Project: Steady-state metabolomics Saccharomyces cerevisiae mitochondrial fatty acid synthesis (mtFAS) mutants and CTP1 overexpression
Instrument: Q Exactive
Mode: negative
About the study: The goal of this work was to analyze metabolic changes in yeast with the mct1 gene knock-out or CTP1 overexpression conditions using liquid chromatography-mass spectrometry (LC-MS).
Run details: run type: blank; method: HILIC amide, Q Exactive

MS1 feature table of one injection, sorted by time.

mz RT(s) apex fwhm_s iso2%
218.105 80 3.2e6 5 -
262.084 80 3.1e6 4 -
226.085 80 3.0e6 4 -
164.083 80 3.0e6 7 -
257.116 80 2.9e6 4 -
294.111 80 2.9e6 4 -
215.105 80 2.9e6 4 -
135.020 80 2.9e6 5 -
119.037 80 2.8e6 4 -
215.069 80 2.8e6 4 -
296.126 80 2.8e6 3 -
122.056 80 2.7e6 4 -
317.127 80 2.7e6 2 -
227.069 80 2.7e6 4 -
268.095 80 2.7e6 4 -
176.094 80 2.7e6 7 -
270.111 80 2.7e6 4 -
265.120 80 2.5e6 6 -
280.095 80 2.5e6 6 -
277.095 80 2.5e6 2 -
166.062 80 2.4e6 5 -
187.099 80 2.4e6 2 -
133.057 80 2.4e6 2 -
185.071 80 2.3e6 4 -
173.058 80 2.3e6 3 -
265.084 80 2.2e6 4 -
281.115 80 2.2e6 2 -
110.044 80 2.2e6 4 -
217.073 80 2.1e6 6 -
179.058 80 2.1e6 4 -
197.047 80 2.1e6 4 -
306.111 80 2.0e6 6 -
261.089 80 2.0e6 4 -
268.131 80 1.9e6 7 -
252.089 80 1.9e6 3 -
309.122 80 1.9e6 6 -
267.111 80 1.8e6 4 -
175.099 80 1.8e6 4 -
247.073 80 1.8e6 4 -
122.073 80 1.7e6 18 -
231.100 80 1.7e6 5 -
288.100 80 1.7e6 6 -
292.095 80 1.7e6 9 -
251.069 80 1.7e6 5 -
302.116 80 1.6e6 5 -
180.078 80 1.6e6 11 -
274.084 80 1.6e6 4 -
184.052 80 1.6e6 2 -
174.031 80 1.5e6 4 -
179.094 80 1.5e6 8 -
160.088 80 1.5e6 8 -
122.025 80 1.5e6 4 -
145.041 80 1.4e6 2 -
283.131 80 1.4e6 7 -
170.060 80 1.4e6 4 -
227.094 80 1.4e6 7 -
190.110 80 1.4e6 6 -
358.153 80 1.4e6 3 -
245.115 80 1.3e6 5 -
231.089 80 1.3e6 7 -
192.078 80 1.3e6 7 -
234.078 80 1.3e6 7 -
359.148 80 1.2e6 3 -
220.084 80 1.2e6 8 -
254.079 80 1.2e6 7 -
273.110 80 1.2e6 11 -
293.115 80 1.1e6 4 -
204.053 80 1.0e6 4 -
108.046 80 1.0e6 2 -
111.057 80 1.0e6 2 -
124.060 80 1.0e6 3 -
182.072 80 9.8e5 3 -
154.062 80 9.7e5 7 -
362.148 80 9.6e5 1 -
294.147 80 9.6e5 2 -
199.099 80 2.4e6 4 -
284.126 80 2.3e6 2 -
211.063 80 2.1e6 4 -
266.079 80 1.5e6 4 -
333.121 80 1.3e6 6 -
133.060 81 3.8e6 7 -
209.083 81 2.9e6 4 -
319.142 81 2.0e6 2 -
176.066 81 1.5e6 3 -
232.120 81 1.3e6 5 -
253.095 81 1.1e6 1 -
154.029 81 1.1e6 4 -
134.895 81 5.9e6 2 -
285.110 81 1.2e6 9 -
334.153 81 9.4e5 4 -
135.031 81 3.9e6 3 -
97.005 81 2.3e6 3 -
216.053 81 1.8e6 4 -
144.032 81 1.6e6 4 -
157.016 81 1.6e6 3 -
123.032 81 1.5e6 4 -
118.045 81 1.2e6 2 -
101.000 81 1.2e6 3 -
93.013 81 1.0e6 10 -
82.030 82 6.6e6 4 -
108.021 82 5.2e6 3 -
144.044 82 4.1e6 4 -
118.005 82 4.1e6 2 -
144.021 82 3.9e6 4 -
102.010 82 3.1e6 3 -
124.015 82 3.1e6 2 -
186.042 82 3.0e6 3 -
129.034 82 2.9e6 3 -
133.016 82 2.7e6 2 -
174.042 82 2.6e6 4 -
103.018 82 2.4e6 3 -
140.026 82 2.1e6 4 -
142.016 82 2.1e6 3 -
114.010 82 2.0e6 3 -
168.032 82 1.9e6 6 -
103.031 82 1.8e6 4 -
175.026 82 1.7e6 3 -
134.040 82 1.6e6 5 -
117.029 82 1.6e6 5 -
163.026 82 1.1e6 2 -
137.055 82 1.0e6 5 -
164.058 82 9.4e5 6 -
188.058 82 5.8e6 4 -
201.089 82 5.4e6 6 -
199.063 82 5.3e6 4 -
253.084 82 4.3e6 4 -
208.063 82 4.1e6 4 -
282.111 82 3.6e6 4 -
242.105 82 3.6e6 4 -
154.041 82 3.2e6 4 -
167.036 82 3.0e6 4 -
176.058 82 2.7e6 4 -
221.058 82 2.7e6 4 -
119.049 82 2.6e6 4 -
265.095 82 2.5e6 3 -
123.068 82 2.4e6 2 -
209.058 82 2.3e6 4 -
151.063 82 2.3e6 6 -
185.058 82 2.2e6 3 -
238.110 82 2.2e6 5 -
224.058 82 2.1e6 4 -
277.120 82 1.6e6 6 -
110.025 82 1.5e6 6 -
307.106 82 1.5e6 10 -
289.095 82 1.5e6 10 -
228.100 82 1.5e6 7 -
320.126 82 1.5e6 4 -
242.116 82 1.3e6 8 -
257.079 82 1.3e6 16 -
245.079 82 1.3e6 5 -
374.148 82 1.0e6 5 -
258.111 82 9.8e5 2 -
134.056 82 1.9e6 4 -
217.109 82 1.4e6 6 -
113.036 82 1.2e6 4 -
207.089 82 1.1e6 6 -
86.025 82 1.1e6 8 -
180.042 82 9.9e5 2 -
297.110 82 9.8e5 6 -
111.057 82 9.8e5 3 -
171.055 82 9.7e5 3 -
298.105 82 9.7e5 5 -
195.068 83 6.1e6 4 -
183.031 83 2.3e6 3 -
220.063 83 1.6e6 4 -
225.078 83 1.5e6 4 -
207.042 83 1.3e6 4 -
269.079 83 1.2e6 4 -
206.047 83 1.1e6 5 -
165.067 83 1.0e6 2 -
108.046 83 9.6e5 13 -
185.047 83 4.9e6 4 -
205.073 83 4.7e6 5 -
146.047 83 4.1e6 4 -
212.058 83 3.9e6 4 -
197.058 83 3.3e6 4 -
198.042 83 2.7e6 4 -
199.082 83 2.6e6 4 -
239.069 83 2.6e6 4 -
187.082 83 2.6e6 4 -
194.047 83 2.4e6 4 -
120.061 83 2.3e6 5 -
180.032 83 2.3e6 3 -
169.040 83 1.7e6 7 -
170.036 83 1.6e6 4 -
201.097 83 1.4e6 7 -
201.042 83 1.3e6 5 -
210.042 83 1.3e6 4 -
212.077 83 1.2e6 4 -
259.095 83 1.2e6 7 -
136.056 83 1.1e6 2 -
160.015 83 9.5e5 7 -
106.030 83 1.4e6 7 -
92.029 83 1.3e6 8 -
178.074 83 1.2e6 7 -
125.055 84 1.1e6 6 -
281.248 84 1.1e6 3 -
283.264 85 1.7e6 3 -
186.042 85 3.0e6 2 -
103.018 85 2.0e6 3 -
168.032 85 1.9e6 1 -
228.053 85 1.0e6 3 -
206.047 86 1.4e6 7 -
93.021 86 1.1e6 3 -
192.089 86 9.8e5 4 -
278.116 87 5.2e6 3 -
279.111 87 4.2e6 5 -
250.085 87 3.9e6 3 -
291.111 87 3.9e6 5 -
262.084 87 2.9e6 5 -
288.100 87 1.9e6 5 -
289.095 87 1.8e6 8 -
330.122 87 1.8e6 2 -
247.073 87 1.8e6 5 -
346.153 87 1.5e6 2 -
254.079 87 1.3e6 3 -
320.137 87 1.0e6 2 -
158.036 87 6.0e6 8 -
181.052 87 5.8e6 7 -
81.046 87 4.2e6 3 -
79.030 87 4.0e6 10 -
208.063 87 3.7e6 5 -
235.074 87 3.7e6 7 -
129.034 87 3.5e6 6 -
129.046 87 3.5e6 7 -
171.031 87 3.1e6 7 -
94.041 87 3.0e6 7 -
209.058 87 3.0e6 3 -
174.042 87 3.0e6 7 -
114.010 87 2.9e6 2 -
156.032 87 2.5e6 5 -
140.026 87 2.3e6 6 -
143.049 87 1.7e6 8 -
158.060 87 1.5e6 5 -
162.055 87 9.4e5 2 -
104.026 87 5.4e6 7 -
185.047 87 4.9e6 7 -
172.052 87 4.7e6 7 -
170.072 87 3.9e6 7 -
186.042 87 3.1e6 7 -
123.020 87 3.0e6 11 -
236.094 87 2.3e6 5 -
128.026 87 1.9e6 7 -
184.071 87 1.9e6 7 -
149.055 87 1.6e6 3 -
210.042 87 1.4e6 3 -
187.074 88 5.7e6 8 -
212.058 88 5.6e6 5 -
267.100 88 3.4e6 8 -
211.063 88 2.6e6 3 -
140.047 88 1.5e6 8 -
248.069 88 1.5e6 4 -
129.021 88 1.2e6 3 -
174.050 88 1.2e6 3 -
295.106 88 1.1e6 3 -
203.069 88 1.1e6 5 -
132.032 88 9.8e5 4 -
319.106 88 9.5e5 5 -
230.068 88 2.3e6 8 -
183.042 88 1.6e6 5 -
195.042 88 9.8e5 2 -
200.058 88 6.6e6 5 -
199.074 88 6.3e6 7 -
146.047 88 5.5e6 6 -
132.021 88 4.9e6 7 -
144.044 88 4.8e6 7 -
144.021 88 4.5e6 7 -
197.058 88 3.7e6 5 -
167.036 88 3.1e6 7 -
227.069 88 2.9e6 8 -
221.058 88 2.7e6 7 -
187.082 88 2.6e6 3 -
198.042 88 2.6e6 5 -
269.115 88 2.3e6 8 -
183.031 88 2.2e6 5 -
238.092 88 1.9e6 3 -
103.031 88 1.9e6 3 -
232.084 88 1.8e6 7 -
197.066 88 1.7e6 5 -
231.100 88 1.5e6 11 -
278.079 88 1.0e6 4 -
151.071 88 9.8e5 8 -
160.063 89 5.9e6 8 -
77.014 89 2.9e6 8 -
168.032 89 2.9e6 3 -
122.056 89 2.7e6 7 -
180.032 89 2.6e6 5 -
103.018 89 2.6e6 7 -
90.013 89 2.6e6 5 -
120.044 89 2.0e6 6 -
173.058 89 1.7e6 7 -
242.116 89 1.4e6 5 -
207.042 89 1.3e6 7 -
202.062 89 1.3e6 5 -
170.055 89 1.2e6 9 -
152.083 89 1.1e6 13 -
81.046 89 4.1e6 1 -
238.085 90 5.4e6 5 -
226.073 90 5.0e6 8 -
240.100 90 3.8e6 7 -
277.095 90 2.4e6 2 -
344.137 90 2.2e6 6 -
224.058 90 2.1e6 2 -
151.099 90 2.1e6 2 -
281.115 90 1.9e6 5 -
228.100 90 1.7e6 5 -
224.069 90 1.6e6 6 -
253.103 90 1.6e6 5 -
242.068 90 1.5e6 9 -
292.095 90 1.5e6 5 -
126.031 90 1.1e6 9 -
293.115 90 1.1e6 2 -
244.120 90 1.1e6 8 -
302.116 90 1.0e6 3 -
221.104 90 1.0e6 4 -
329.127 90 9.7e5 2 -
251.105 90 5.1e6 5 -
201.089 90 4.6e6 8 -
305.127 90 3.0e6 2 -
242.105 90 2.8e6 7 -
290.116 90 2.7e6 8 -
254.116 90 2.7e6 2 -
303.111 90 2.5e6 2 -
280.131 90 2.4e6 5 -
292.131 90 1.7e6 2 -
309.122 90 1.6e6 8 -
321.121 90 1.6e6 4 -
304.131 90 1.6e6 3 -
229.120 90 1.5e6 3 -
279.100 90 1.4e6 7 -
134.047 90 1.2e6 13 -
281.127 90 1.2e6 4 -
270.100 90 1.1e6 4 -
371.148 90 1.1e6 3 -
283.095 90 1.1e6 4 -
255.136 90 1.1e6 3 -
298.142 90 1.0e6 3 -
232.120 90 9.9e5 4 -
348.132 90 9.5e5 4 -
238.073 90 1.8e6 5 -
147.040 90 1.8e6 7 -
137.060 90 1.4e6 9 -
122.040 90 1.3e6 7 -
127.052 90 1.2e6 9 -
134.895 90 4.3e6 2 -
253.084 91 3.5e6 5 -
176.047 91 3.5e6 8 -
257.116 91 3.1e6 5 -
239.069 91 3.1e6 5 -
226.085 91 2.6e6 5 -
244.084 91 2.2e6 7 -
218.068 91 1.9e6 8 -
219.089 91 1.8e6 7 -
256.095 91 1.8e6 2 -
251.069 91 1.6e6 8 -
310.142 91 1.4e6 4 -
204.053 91 1.3e6 10 -
256.084 91 1.3e6 8 -
163.026 91 1.3e6 5 -
198.086 91 1.2e6 9 -
206.068 91 1.2e6 9 -
207.068 91 1.2e6 5 -
228.053 91 1.1e6 7 -
242.080 91 1.0e6 4 -
162.055 91 9.6e5 4 -
108.021 91 6.6e6 4 -
82.030 91 6.1e6 4 -
102.010 91 4.1e6 2 -
119.045 91 3.4e6 7 -
160.071 91 2.7e6 7 -
162.031 91 2.7e6 8 -
134.040 91 2.1e6 4 -
197.047 91 2.0e6 6 -
101.000 91 1.9e6 7 -
156.040 91 1.8e6 7 -
136.015 91 1.7e6 7 -
137.047 91 1.7e6 6 -
164.066 91 1.7e6 8 -
106.047 91 1.7e6 4 -
123.031 91 1.6e6 5 -
80.002 91 1.6e6 7 -
109.005 91 1.3e6 10 -
106.018 91 1.3e6 11 -
120.033 91 1.2e6 10 -
90.018 91 1.2e6 1 -
108.034 91 1.2e6 8 -
162.042 91 1.1e6 9 -
97.005 91 2.3e6 2 -
105.034 92 1.5e6 7 -
118.045 92 1.5e6 3 -
170.036 92 1.0e6 7 -
118.005 92 5.2e6 2 -
133.016 92 3.0e6 5 -
194.047 92 2.3e6 2 -
145.040 92 1.7e6 2 -
144.032 92 1.6e6 9 -
134.000 92 1.6e6 3 -
212.077 92 1.3e6 8 -
132.034 92 1.2e6 2 -
136.056 92 1.1e6 10 -
